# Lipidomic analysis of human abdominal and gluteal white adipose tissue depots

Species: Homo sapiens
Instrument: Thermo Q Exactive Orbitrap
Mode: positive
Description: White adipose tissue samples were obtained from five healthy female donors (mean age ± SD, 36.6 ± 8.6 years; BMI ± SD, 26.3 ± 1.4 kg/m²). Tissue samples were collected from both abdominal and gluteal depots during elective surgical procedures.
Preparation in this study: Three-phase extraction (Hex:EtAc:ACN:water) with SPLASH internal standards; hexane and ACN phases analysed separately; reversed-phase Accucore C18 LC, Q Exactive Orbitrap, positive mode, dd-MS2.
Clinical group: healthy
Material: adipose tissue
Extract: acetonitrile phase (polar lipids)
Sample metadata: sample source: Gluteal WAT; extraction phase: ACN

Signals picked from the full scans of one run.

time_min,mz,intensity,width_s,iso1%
28.50,853.7301,5.5e4,19,-
28.54,371.8854,6.5e4,308,-
28.54,724.6097,5.4e4,21,-
28.54,710.6301,4.9e4,24,-
28.59,369.8885,2.0e5,1018,-
28.59,363.1723,7.2e4,197,-
28.59,326.3425,6.7e4,172,-
28.59,303.2900,5.7e4,64,-
28.59,855.7420,5.0e4,37,-
28.63,495.8350,1.4e5,521,-
28.63,288.2539,1.1e5,1315,-
28.63,429.8443,1.1e5,553,-
28.63,552.5078,7.2e4,428,-
28.63,378.9012,5.4e4,13,-
28.68,476.3305,6.6e4,29,-
28.68,585.4770,6.4e4,35,-
28.68,336.2387,5.8e4,37,-
28.72,550.2189,9.1e4,542,-
28.72,280.2357,8.4e4,815,-
28.72,319.2253,7.5e4,82,-
28.72,286.9078,7.1e4,298,-
28.72,450.3585,6.3e4,40,-
28.77,344.8664,1.8e5,508,-
28.77,370.1292,1.7e5,681,-
28.77,341.2690,5.7e4,19,-
28.77,413.2383,5.1e4,27,-
28.81,832.2422,7.0e4,101,-
28.81,271.1157,6.7e4,16,-
28.81,701.2557,6.4e4,21,-
28.81,264.8531,6.2e4,127,-
28.81,356.3893,6.1e4,16,-
28.81,642.5330,5.8e4,48,-
28.81,306.2432,5.7e4,21,-
28.81,701.7950,5.4e4,19,-
28.85,551.5046,1.9e5,724,-
28.85,536.8037,1.5e5,402,-
28.85,470.8130,1.3e5,404,-
28.90,324.2175,5.8e4,27,-
28.94,426.2190,6.5e4,72,-
28.99,563.8228,1.2e5,545,-
28.99,416.3548,1.0e5,636,-
28.99,464.3750,6.3e4,45,-
28.99,439.1514,5.9e4,40,-
29.03,257.1000,8.8e4,705,-
29.03,261.1492,6.9e4,175,-
29.03,518.3704,5.7e4,19,-
29.03,369.2642,5.6e4,29,-
29.08,342.8694,2.7e5,513,-
29.08,251.0007,2.6e5,548,-
29.08,364.3427,1.1e5,1234,-
29.08,295.2128,7.4e4,388,-
29.08,276.8790,7.3e4,98,-
29.08,518.8844,6.2e4,40,-
29.08,724.6106,5.9e4,29,-
29.08,267.1211,5.6e4,21,-
29.08,272.2226,5.1e4,42,-
29.12,618.3499,2.3e5,796,-
29.12,558.5107,9.7e4,727,-
29.12,351.2531,6.2e4,45,-
29.12,902.8183,5.3e4,42,-
29.16,259.1910,1.5e5,481,-
29.16,311.1273,7.0e4,69,-
29.16,601.4720,5.2e4,19,-
29.25,297.2064,5.9e4,37,-
29.25,532.3858,5.8e4,24,-
29.25,627.2375,5.1e4,32,-
29.30,478.9282,8.3e4,188,-
29.30,523.4733,7.2e4,226,-
29.30,504.3212,6.7e4,269,-
29.30,363.1722,6.2e4,74,-
29.30,427.2460,5.9e4,27,-
29.30,304.2488,5.7e4,24,-
29.30,908.7910,5.4e4,19,-
29.34,263.1648,7.2e4,356,-
29.39,876.7386,7.3e4,16,-
29.39,835.7720,6.3e4,45,-
29.39,684.6136,5.4e4,37,-
29.43,287.2223,1.1e5,644,-
29.43,260.9495,8.2e4,353,-
29.43,313.1630,6.5e4,21,-
29.43,659.5145,5.5e4,24,-
29.47,631.8102,1.1e5,905,-
29.47,353.2306,5.8e4,37,-
29.47,329.3614,5.5e4,29,-
29.56,557.4461,9.5e4,761,-
29.65,305.1732,7.6e4,260,-
29.65,687.2030,6.6e4,53,-
29.65,336.2387,5.9e4,42,-
29.69,328.3580,2.5e5,1058,-
29.69,281.2118,7.6e4,620,-
29.69,696.5797,6.3e4,45,-
29.74,606.7883,1.4e5,327,-
29.74,313.0978,1.3e5,369,-
29.74,261.1492,6.7e4,48,-
29.74,269.1371,5.7e4,162,-
29.78,486.3797,6.0e4,40,-
29.87,853.7307,6.1e4,16,-
29.87,369.2642,5.9e4,21,-
29.92,351.2529,6.4e4,19,-
29.96,341.0943,7.1e4,255,-
29.96,328.2570,6.7e4,37,-
30.00,837.7367,7.8e4,19,-
30.00,701.7953,6.1e4,21,-
30.05,674.4126,1.5e5,783,-
30.05,326.2331,7.8e4,111,-
30.05,263.1647,7.6e4,104,-
30.05,633.8074,6.9e4,252,-
30.05,303.2900,6.4e4,40,-
30.05,414.8507,6.3e4,48,-
30.05,701.2558,6.1e4,19,-
30.05,711.8235,6.0e4,24,-
30.09,328.0821,2.7e5,732,-
30.09,291.2536,2.0e5,1004,-
30.09,268.2123,1.2e5,1266,-
30.09,251.1635,9.3e4,694,-
30.09,672.5265,7.6e4,305,-
30.09,593.5995,6.3e4,37,-
30.09,531.4090,6.2e4,37,-
30.09,326.3425,6.1e4,34,-
30.09,585.4775,5.7e4,27,-
30.14,313.2742,5.1e5,1526,-
30.14,283.1528,7.5e4,101,-
30.14,820.7401,7.2e4,74,-
30.14,659.5140,6.4e4,21,-
30.18,261.0774,1.7e5,348,-
30.18,336.3113,1.1e5,1272,-
30.18,295.2126,6.9e4,74,-
30.18,476.9050,6.8e4,24,-
30.22,586.5422,2.7e5,1088,-
30.22,307.1906,9.3e4,1199,-
30.22,337.2165,7.9e4,564,-
30.22,907.7811,7.4e4,37,-
30.22,559.5172,7.2e4,88,-
30.22,408.9174,7.2e4,77,-
30.22,385.1786,6.2e4,56,-
30.27,437.8762,3.3e5,1085,-
30.27,275.2587,1.8e5,719,-
30.27,601.4719,6.5e4,45,-
30.36,325.2378,7.3e4,556,-
30.40,425.2158,3.1e5,1226,-
30.40,299.1475,8.2e4,332,-
30.40,537.1676,6.0e4,82,-
30.40,550.4170,5.8e4,24,-
30.45,507.8605,1.0e5,844,-
30.45,432.3329,1.0e5,1175,-
30.45,908.7914,8.1e4,37,-
30.45,835.7717,6.2e4,45,-
30.49,298.3475,1.7e5,1306,-
30.49,385.2356,1.4e5,697,-
30.53,711.8236,5.7e4,13,-
30.53,724.6099,5.4e4,35,-
30.58,271.1158,8.3e4,111,-
30.58,448.3513,8.3e4,537,-
30.58,267.2324,6.7e4,210,-
30.58,902.8177,6.1e4,24,-
30.62,600.4689,2.1e5,862,-
30.62,439.3832,1.4e5,1266,-
30.62,289.2743,1.3e5,753,-
30.62,672.7787,1.2e5,380,-
30.62,688.5225,7.8e4,72,-
30.67,447.2794,2.9e5,898,-
30.67,391.3418,6.6e4,27,-
30.67,357.2042,5.7e4,32,-
30.71,638.3098,6.5e4,32,-
30.71,675.4157,6.1e4,42,-
30.71,413.2383,5.7e4,72,-
30.76,832.2424,6.9e4,35,-
30.76,699.5971,6.8e4,48,-
30.76,475.4156,6.8e4,173,-
30.76,325.2929,5.5e4,13,-
30.80,333.3352,6.8e4,48,-
30.80,329.1597,6.1e4,16,-
30.80,627.5402,5.8e4,35,-
30.80,344.2992,5.3e4,21,-
30.84,553.4608,1.5e5,441,-
30.84,421.8893,1.0e5,253,-
30.84,585.5297,8.6e4,43,-
30.84,514.8764,8.2e4,40,-
30.84,341.2691,6.4e4,29,-
30.84,659.5144,6.1e4,21,-
30.93,643.8361,8.4e4,223,-
30.93,326.2332,5.8e4,27,-
30.93,692.9188,5.6e4,19,-
30.98,862.7512,1.3e5,724,-
30.98,268.1994,1.2e5,1221,-
30.98,604.7912,1.1e5,364,-
30.98,699.7976,9.6e4,646,-
30.98,614.5734,8.0e4,681,-
30.98,904.7623,7.6e4,72,-
30.98,286.9077,7.3e4,53,-
30.98,532.9002,6.7e4,45,-
30.98,711.8232,6.3e4,27,-
30.98,853.7307,6.2e4,21,-
30.98,593.5997,6.1e4,21,-
31.02,442.3023,2.2e5,654,-
31.02,325.2008,7.8e4,622,-
31.02,736.8624,6.5e4,27,-
31.07,439.1511,5.8e4,37,-
31.11,412.8541,3.4e5,489,-
31.11,956.7555,6.6e4,56,-
